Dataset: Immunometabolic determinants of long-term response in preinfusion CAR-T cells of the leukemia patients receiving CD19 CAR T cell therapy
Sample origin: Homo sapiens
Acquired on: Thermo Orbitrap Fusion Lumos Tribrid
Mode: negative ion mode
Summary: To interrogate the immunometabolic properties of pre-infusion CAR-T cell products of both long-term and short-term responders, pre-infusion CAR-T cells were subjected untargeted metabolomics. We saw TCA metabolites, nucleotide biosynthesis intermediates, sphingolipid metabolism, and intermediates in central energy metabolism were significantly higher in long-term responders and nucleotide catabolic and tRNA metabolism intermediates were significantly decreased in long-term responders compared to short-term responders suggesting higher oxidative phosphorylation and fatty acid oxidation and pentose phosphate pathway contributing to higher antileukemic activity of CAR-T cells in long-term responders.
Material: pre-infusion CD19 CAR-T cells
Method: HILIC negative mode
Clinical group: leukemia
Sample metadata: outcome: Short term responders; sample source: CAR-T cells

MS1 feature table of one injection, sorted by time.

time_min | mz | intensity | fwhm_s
0.37 | 173.0041 | 5.4e4 | 45
0.37 | 215.1290 | 2.5e4 | 5
0.37 | 167.0712 | 2.5e4 | 6
0.38 | 95.0251 | 2.1e5 | 29
0.38 | 160.9115 | 1.4e5 | 59
0.38 | 187.8611 | 1.4e5 | 34
0.38 | 136.9912 | 6.4e4 | 58
0.38 | 177.9131 | 4.7e4 | 30
0.38 | 230.9797 | 3.0e4 | 23
0.38 | 157.0619 | 2.8e4 | 51
0.38 | 214.8797 | 1.5e5 | 34
0.38 | 202.0563 | 1.4e5 | 10
0.38 | 189.8581 | 9.9e4 | 30
0.38 | 202.4727 | 8.3e4 | 4
0.38 | 312.8229 | 7.8e4 | 52
0.38 | 241.8987 | 5.0e4 | 29
0.38 | 127.0036 | 4.2e4 | 6
0.38 | 221.8420 | 3.2e4 | 30
0.38 | 254.9611 | 3.1e4 | 32
0.38 | 208.9211 | 2.8e4 | 19
0.38 | 130.0510 | 2.6e4 | 41
0.39 | 202.0612 | 1.9e5 | 9
0.39 | 215.9598 | 8.8e4 | 26
0.39 | 186.9335 | 8.7e4 | 44
0.39 | 219.8454 | 5.1e4 | 25
0.39 | 168.9995 | 3.8e4 | 24
0.39 | 138.9875 | 3.8e4 | 47
0.40 | 255.8221 | 2.6e5 | 31
0.40 | 257.8191 | 2.4e5 | 35
0.40 | 153.8686 | 1.3e5 | 46
0.40 | 259.8161 | 8.5e4 | 35
0.40 | 315.8333 | 7.7e4 | 26
0.40 | 160.8420 | 5.4e4 | 28
0.40 | 208.9307 | 4.4e4 | 18
0.40 | 235.9499 | 3.4e4 | 20
0.41 | 116.9340 | 2.4e5 | 4
0.41 | 113.9943 | 1.4e5 | 6
0.41 | 164.9513 | 2.7e4 | 34
0.41 | 223.0278 | 2.6e4 | 14
0.42 | 287.9754 | 6.9e4 | 8
0.42 | 158.9315 | 3.6e4 | 3
0.42 | 135.9391 | 3.4e4 | 11
0.43 | 116.9724 | 4.2e4 | 45
0.44 | 216.8770 | 4.7e4 | 23
0.46 | 263.9496 | 2.5e5 | 51
0.46 | 112.9824 | 5.0e4 | 6
0.46 | 142.0411 | 3.8e4 | 38
0.46 | 202.0440 | 3.5e4 | 4
0.46 | 127.0036 | 3.4e4 | 9
0.46 | 160.8684 | 3.2e4 | 51
0.46 | 124.1219 | 3.1e4 | 50
0.46 | 139.9381 | 2.3e5 | 31
0.48 | 135.9509 | 5.7e4 | 16
0.48 | 271.2276 | 2.8e4 | 24
0.49 | 155.8658 | 8.2e4 | 46
0.49 | 92.9280 | 3.6e4 | 42
0.49 | 129.9895 | 3.2e4 | 35
0.51 | 135.9485 | 6.0e4 | 11
0.51 | 135.9496 | 5.9e4 | 12
0.52 | 225.8664 | 2.2e5 | 5
0.52 | 199.8819 | 3.9e4 | 5
0.53 | 114.0197 | 1.9e5 | 53
0.53 | 158.9455 | 7.6e4 | 11
0.53 | 281.8470 | 3.4e4 | 6
0.53 | 226.8667 | 2.8e4 | 6
0.53 | 255.9266 | 2.7e4 | 3
0.54 | 284.8798 | 5.5e4 | 7
0.54 | 85.0067 | 4.7e4 | 11
0.54 | 227.8627 | 3.3e4 | 4
0.54 | 170.9086 | 2.5e4 | 4
0.54 | 123.9020 | 2.6e5 | 3
0.54 | 112.9813 | 5.9e4 | 11
0.54 | 288.0183 | 3.7e4 | 33
0.55 | 116.0098 | 8.2e4 | 2
0.56 | 112.9900 | 1.2e5 | 14
0.58 | 125.0607 | 2.5e4 | 31
0.59 | 116.9340 | 2.6e5 | 11
0.59 | 127.0033 | 2.8e4 | 2
0.60 | 113.9943 | 1.4e5 | 5
0.60 | 269.9155 | 4.1e4 | 41
0.60 | 193.8804 | 3.4e4 | 44
0.60 | 116.9254 | 3.3e4 | 7
0.61 | 263.9398 | 2.6e5 | 52
0.61 | 111.9375 | 9.8e4 | 46
0.61 | 305.9867 | 3.1e4 | 34
0.61 | 197.9636 | 2.9e4 | 33
0.61 | 206.1548 | 2.7e4 | 45
0.62 | 184.9380 | 2.1e5 | 44
0.62 | 178.2915 | 7.0e4 | 4
0.62 | 136.9422 | 5.7e4 | 45
0.62 | 323.9610 | 4.7e4 | 19
0.62 | 474.9642 | 4.6e4 | 53
0.62 | 217.0117 | 4.1e4 | 52
0.62 | 195.8757 | 3.3e4 | 20
0.62 | 202.0963 | 2.7e5 | 3
0.62 | 105.9604 | 2.7e5 | 2
0.62 | 100.9459 | 1.4e5 | 2
0.62 | 202.1056 | 7.9e4 | 4
0.62 | 74.7370 | 7.1e4 | 2
0.62 | 202.4755 | 6.9e4 | 4
0.62 | 202.0496 | 6.6e4 | 16
0.62 | 74.7356 | 6.5e4 | 3
0.62 | 79.9572 | 6.4e4 | 2
0.62 | 162.9560 | 6.0e4 | 39
0.62 | 90.0097 | 5.7e4 | 4
0.62 | 199.1711 | 2.7e4 | 23
0.62 | 156.0668 | 2.5e4 | 7
0.63 | 138.9408 | 8.2e4 | 43
0.63 | 112.9808 | 5.4e4 | 5
0.63 | 244.9758 | 5.2e4 | 52
0.63 | 145.0870 | 3.6e4 | 53
0.63 | 217.1080 | 2.6e4 | 10
0.63 | 356.1715 | 2.5e4 | 27
0.64 | 253.0830 | 1.1e5 | 3
0.64 | 85.9996 | 6.4e4 | 40
0.64 | 127.0036 | 3.0e4 | 6
0.64 | 169.0256 | 2.5e4 | 8
0.65 | 120.0166 | 3.6e4 | 52
0.65 | 294.9514 | 2.9e4 | 2
0.65 | 151.0150 | 2.5e4 | 2
0.66 | 123.0200 | 6.6e4 | 17
0.66 | 185.1184 | 6.2e4 | 53
0.66 | 288.0184 | 4.1e4 | 3
0.67 | 116.9341 | 2.4e5 | 6
0.67 | 116.9236 | 3.8e4 | 10
0.68 | 136.9484 | 1.5e5 | 47
0.68 | 94.0047 | 1.2e5 | 3
0.68 | 116.0100 | 9.3e4 | 21
0.68 | 158.9465 | 6.7e4 | 15
0.69 | 109.9421 | 2.5e5 | 46
0.69 | 113.9943 | 1.6e5 | 5
0.69 | 287.9791 | 7.4e4 | 10
0.69 | 112.9818 | 4.6e4 | 5
0.69 | 158.9313 | 3.3e4 | 5
0.70 | 123.9021 | 2.5e5 | 14
0.70 | 202.0444 | 5.2e4 | 6
0.70 | 441.2028 | 5.1e4 | 2
0.70 | 136.0404 | 4.2e4 | 12
0.70 | 219.8453 | 2.8e4 | 12
0.70 | 243.0063 | 2.5e4 | 9
0.71 | 158.9467 | 5.6e4 | 12
0.71 | 257.9387 | 3.3e4 | 27
0.72 | 115.0037 | 2.4e5 | 14
0.72 | 143.9914 | 1.0e5 | 46
0.72 | 249.0226 | 1.0e5 | 3
0.72 | 435.9577 | 2.7e5 | 3
0.72 | 133.0506 | 3.6e4 | 48
0.73 | 141.9376 | 7.0e4 | 47
0.73 | 127.0036 | 2.7e4 | 11
0.74 | 139.9381 | 2.7e5 | 22
0.74 | 268.9631 | 4.4e4 | 18
0.74 | 224.0567 | 4.3e4 | 4
0.74 | 432.9537 | 4.1e4 | 46
0.74 | 220.1471 | 3.4e4 | 41
0.74 | 135.9389 | 3.0e4 | 5
0.74 | 159.1026 | 2.8e4 | 49
0.74 | 245.8866 | 2.6e4 | 7
0.76 | 124.9840 | 3.3e4 | 45
0.78 | 201.6831 | 9.6e4 | 5
0.78 | 178.2922 | 9.2e4 | 2
0.78 | 321.2104 | 6.4e4 | 3
0.78 | 307.1945 | 5.2e4 | 5
0.79 | 337.2053 | 9.5e4 | 4
0.79 | 112.9899 | 6.1e4 | 9
0.79 | 116.9342 | 2.4e5 | 3
0.79 | 350.1253 | 5.9e4 | 2
0.80 | 465.3042 | 2.3e5 | 4
0.80 | 197.8084 | 1.3e5 | 7
0.80 | 113.9943 | 1.3e5 | 15
0.80 | 168.9894 | 9.5e4 | 4
0.80 | 195.8111 | 8.9e4 | 9
0.80 | 96.9601 | 6.7e4 | 4
0.81 | 199.8058 | 6.0e4 | 8
0.81 | 212.9788 | 4.5e4 | 3
0.81 | 97.0407 | 4.3e4 | 53
0.81 | 381.2314 | 3.5e4 | 3
0.82 | 367.2158 | 2.1e5 | 4
0.82 | 111.0200 | 1.8e5 | 3
0.82 | 202.0453 | 9.1e4 | 4
0.82 | 287.0032 | 7.7e4 | 81
0.83 | 353.2003 | 1.4e5 | 4
0.83 | 671.2688 | 1.2e5 | 3
0.83 | 698.2872 | 1.0e5 | 5
0.83 | 400.1220 | 1.0e5 | 8
0.83 | 717.2744 | 4.1e4 | 3
0.83 | 288.0183 | 3.6e4 | 7
0.83 | 219.8458 | 2.9e4 | 7
0.84 | 399.1235 | 2.4e5 | 9
0.84 | 485.0686 | 1.8e5 | 3
0.84 | 287.9754 | 8.0e4 | 16
0.84 | 112.9812 | 4.3e4 | 4
0.84 | 220.1470 | 3.4e4 | 6
0.84 | 222.0764 | 3.2e4 | 6
0.85 | 88.0040 | 1.6e5 | 3
0.85 | 265.0747 | 8.3e4 | 53
0.85 | 637.1747 | 6.5e4 | 3
0.85 | 157.8721 | 3.6e4 | 6
0.86 | 411.2420 | 1.0e5 | 6
0.86 | 156.0014 | 6.0e4 | 53
0.86 | 443.2474 | 5.8e4 | 3
